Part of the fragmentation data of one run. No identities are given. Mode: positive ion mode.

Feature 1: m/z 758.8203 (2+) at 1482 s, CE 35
128.9536: 999; 764.7388: 79; 870.7028: 187; 888.7138: 53; 910.6951: 691

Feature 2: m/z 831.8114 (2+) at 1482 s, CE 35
128.9536: 620; 552.8104: 999; 553.3120: 61; 764.7388: 59; 870.7032: 77; 976.6672: 471

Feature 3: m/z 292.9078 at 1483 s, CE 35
128.9536: 999; 146.9255: 47; 226.9363: 84; 292.9079: 208

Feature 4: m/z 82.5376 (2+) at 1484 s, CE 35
62.0245: 50; 71.0298: 999; 71.5299: 80; 80.0350: 245; 100.0248: 56

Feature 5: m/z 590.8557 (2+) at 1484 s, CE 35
128.9535: 999; 413.8598: 619; 658.7744: 235; 698.7672: 289

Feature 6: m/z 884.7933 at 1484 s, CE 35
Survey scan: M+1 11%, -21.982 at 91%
128.9536: 999; 552.8103: 182; 592.8027: 515; 605.7924: 268

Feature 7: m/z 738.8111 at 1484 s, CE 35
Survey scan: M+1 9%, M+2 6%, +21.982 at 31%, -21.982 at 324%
128.9536: 999; 552.8102: 388

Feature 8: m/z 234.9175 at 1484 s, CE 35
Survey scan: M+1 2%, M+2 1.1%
128.9535: 999

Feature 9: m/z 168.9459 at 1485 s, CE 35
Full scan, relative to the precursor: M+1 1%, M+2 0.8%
128.9536: 999

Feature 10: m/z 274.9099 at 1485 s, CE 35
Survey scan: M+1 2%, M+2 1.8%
128.9536: 999; 234.9177: 57; 274.9101: 68

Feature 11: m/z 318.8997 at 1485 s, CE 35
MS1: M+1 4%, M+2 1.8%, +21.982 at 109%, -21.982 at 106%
128.9536: 999; 234.9174: 59; 274.9101: 267

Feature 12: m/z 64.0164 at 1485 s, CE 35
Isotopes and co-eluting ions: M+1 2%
50.1258: 980; 50.8981: 998; 59.0386: 985; 60.2202: 999; 62.1614: 894

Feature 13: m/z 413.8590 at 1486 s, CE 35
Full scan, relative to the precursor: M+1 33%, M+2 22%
128.9535: 999

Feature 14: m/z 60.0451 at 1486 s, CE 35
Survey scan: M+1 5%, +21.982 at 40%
60.0451: 999

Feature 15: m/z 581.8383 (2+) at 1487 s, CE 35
128.9536: 999; 446.8460: 291; 466.8425: 367; 764.7388: 140; 822.7414: 108

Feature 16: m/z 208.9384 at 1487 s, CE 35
128.9536: 999

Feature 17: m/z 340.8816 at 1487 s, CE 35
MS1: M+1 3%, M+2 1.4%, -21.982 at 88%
128.9535: 999; 234.9176: 88; 340.8817: 130

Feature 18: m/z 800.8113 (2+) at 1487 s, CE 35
128.9536: 639; 552.8102: 999; 976.6670: 195

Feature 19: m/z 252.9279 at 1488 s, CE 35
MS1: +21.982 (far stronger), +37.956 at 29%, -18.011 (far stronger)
128.9536: 999; 146.9255: 43; 226.9363: 50; 234.9176: 62

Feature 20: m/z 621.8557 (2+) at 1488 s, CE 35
128.9536: 999; 214.1749: 82; 301.9873: 40; 413.8600: 862; 414.3620: 45; 658.7748: 286; 698.7670: 319

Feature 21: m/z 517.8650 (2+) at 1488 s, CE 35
128.9536: 999; 393.8638: 100; 658.7745: 352

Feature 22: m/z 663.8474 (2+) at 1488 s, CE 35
128.9536: 799; 446.8459: 999; 447.3483: 59; 658.7760: 47; 764.7388: 304

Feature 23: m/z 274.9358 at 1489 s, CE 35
128.9536: 999; 234.9177: 53

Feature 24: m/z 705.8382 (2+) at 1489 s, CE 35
128.9536: 776; 446.8460: 127; 466.8424: 999; 467.3442: 65; 658.7752: 66; 764.7388: 301; 822.7418: 137; 870.7029: 72

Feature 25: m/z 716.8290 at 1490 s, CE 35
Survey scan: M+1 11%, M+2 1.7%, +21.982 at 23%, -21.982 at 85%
128.9536: 999; 340.8818: 52; 446.8463: 206; 486.8388: 496; 499.8286: 76

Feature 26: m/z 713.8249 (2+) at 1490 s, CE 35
122.9455: 40; 128.9536: 480; 144.9275: 168; 218.5273: 44; 496.8198: 296; 568.7852: 45; 608.7776: 120; 658.7731: 75; 674.7487: 52; 764.7386: 147
870.7028: 420; 882.6958: 50; 888.7144: 411; 910.6953: 999; 911.6982: 41; 970.6470: 94

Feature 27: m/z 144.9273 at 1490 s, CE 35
51.5486: 13; 55.4519: 10; 55.4764: 11; 57.5630: 12; 57.7225: 13; 59.7971: 13; 62.1707: 15; 62.2549: 14; 62.2571: 14; 62.2853: 12
64.6740: 13; 65.6578: 11; 111.8759: 12; 126.2878: 11; 140.7740: 14; 144.9274: 999

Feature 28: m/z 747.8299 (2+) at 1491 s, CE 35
128.9536: 999; 499.8283: 824; 500.3306: 51; 658.7749: 45; 764.7385: 85; 870.7030: 540; 888.7139: 175

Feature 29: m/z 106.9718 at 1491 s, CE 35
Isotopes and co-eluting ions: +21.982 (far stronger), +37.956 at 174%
51.9125: 758; 57.8206: 865; 57.9436: 837; 66.5026: 756; 76.4516: 999; 90.1004: 776; 95.8233: 852; 97.2724: 815; 102.5878: 832; 105.4052: 864

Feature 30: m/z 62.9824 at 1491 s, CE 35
51.2882: 14; 54.6651: 13; 62.9825: 999

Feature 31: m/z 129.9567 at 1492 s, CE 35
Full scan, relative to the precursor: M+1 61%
62.9825: 166; 129.9571: 999

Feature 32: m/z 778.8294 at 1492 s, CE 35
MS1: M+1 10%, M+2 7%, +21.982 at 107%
128.9536: 612; 340.8820: 82; 446.8462: 302; 486.8387: 999; 504.8495: 49

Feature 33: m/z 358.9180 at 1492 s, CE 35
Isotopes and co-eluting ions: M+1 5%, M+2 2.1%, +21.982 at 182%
128.9536: 999; 234.9179: 43; 340.8819: 116

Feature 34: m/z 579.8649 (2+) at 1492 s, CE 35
128.9537: 999; 301.9825: 72; 393.8641: 310; 658.7747: 421

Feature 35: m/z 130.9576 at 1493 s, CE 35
62.9825: 159; 130.9578: 999

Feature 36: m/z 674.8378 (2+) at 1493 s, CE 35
128.9536: 978; 144.9275: 97; 446.8461: 226; 466.8425: 999; 467.3441: 45; 658.7749: 83; 764.7390: 333; 822.7419: 157; 870.7037: 75

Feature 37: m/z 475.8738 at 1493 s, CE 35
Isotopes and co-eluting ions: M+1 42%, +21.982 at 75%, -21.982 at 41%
128.9536: 999

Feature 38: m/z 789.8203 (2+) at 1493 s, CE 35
128.9536: 999; 519.8249: 43; 764.7390: 87; 870.7030: 198; 888.7145: 43; 910.6953: 756; 911.6976: 47

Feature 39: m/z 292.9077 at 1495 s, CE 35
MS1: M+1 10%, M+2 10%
128.9536: 999; 146.9256: 57; 226.9363: 84; 292.9079: 220

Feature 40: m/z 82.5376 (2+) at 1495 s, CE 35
62.0246: 40; 71.0298: 999; 71.5299: 87; 80.0350: 253; 82.5377: 47; 100.0248: 62; 118.0351: 40

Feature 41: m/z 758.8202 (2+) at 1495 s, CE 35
128.9535: 999; 764.7387: 79; 870.7026: 185; 888.7136: 45; 910.6949: 702

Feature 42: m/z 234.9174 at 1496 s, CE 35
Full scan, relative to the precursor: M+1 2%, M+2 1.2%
128.9535: 999

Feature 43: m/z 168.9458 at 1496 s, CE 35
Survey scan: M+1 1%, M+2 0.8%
128.9535: 999

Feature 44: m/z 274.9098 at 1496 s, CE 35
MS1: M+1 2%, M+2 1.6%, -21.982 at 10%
128.9535: 999; 234.9176: 50; 274.9100: 67

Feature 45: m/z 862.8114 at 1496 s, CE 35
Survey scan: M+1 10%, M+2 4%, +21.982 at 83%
128.9536: 999; 552.8102: 862

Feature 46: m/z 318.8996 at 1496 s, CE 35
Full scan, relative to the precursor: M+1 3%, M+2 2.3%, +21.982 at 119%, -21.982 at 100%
128.9535: 999; 234.9176: 58; 274.9099: 270

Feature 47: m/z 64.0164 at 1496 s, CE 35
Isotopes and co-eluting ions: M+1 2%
57.6621: 999

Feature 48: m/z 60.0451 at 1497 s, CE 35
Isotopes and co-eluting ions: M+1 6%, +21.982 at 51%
60.0451: 999

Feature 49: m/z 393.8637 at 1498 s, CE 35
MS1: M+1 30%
128.9535: 999

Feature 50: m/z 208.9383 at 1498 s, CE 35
128.9536: 999

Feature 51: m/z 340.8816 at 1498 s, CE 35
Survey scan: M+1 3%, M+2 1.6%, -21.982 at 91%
128.9536: 999; 234.9177: 86; 340.8818: 126

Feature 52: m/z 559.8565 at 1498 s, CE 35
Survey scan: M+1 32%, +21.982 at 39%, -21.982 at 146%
128.9536: 999; 413.8602: 139

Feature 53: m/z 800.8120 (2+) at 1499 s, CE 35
128.9536: 650; 552.8103: 999; 976.6672: 187

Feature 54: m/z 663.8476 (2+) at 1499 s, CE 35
128.9536: 766; 446.8460: 999; 447.3484: 56; 658.7746: 48; 764.7387: 301

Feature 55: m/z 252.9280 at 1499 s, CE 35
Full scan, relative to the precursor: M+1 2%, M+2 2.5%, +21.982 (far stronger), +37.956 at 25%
128.9536: 999; 146.9256: 43; 226.9364: 57; 234.9176: 77

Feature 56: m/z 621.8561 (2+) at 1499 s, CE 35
128.9536: 999; 413.8600: 911; 658.7746: 269; 698.7672: 297

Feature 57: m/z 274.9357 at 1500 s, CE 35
128.9535: 999; 234.9176: 59

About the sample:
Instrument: Q Exactive
Time: 96 hours
Method: HILIC positive mode DDA
Material: marine particulate matter on filter
Dose: 90 nM
Setting: Puget Sound seawater, 8 m depth, summer
Latitude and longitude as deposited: 48.15 N, 123.01 W
Treatment: 13C7,15N-labelled homarine
Study: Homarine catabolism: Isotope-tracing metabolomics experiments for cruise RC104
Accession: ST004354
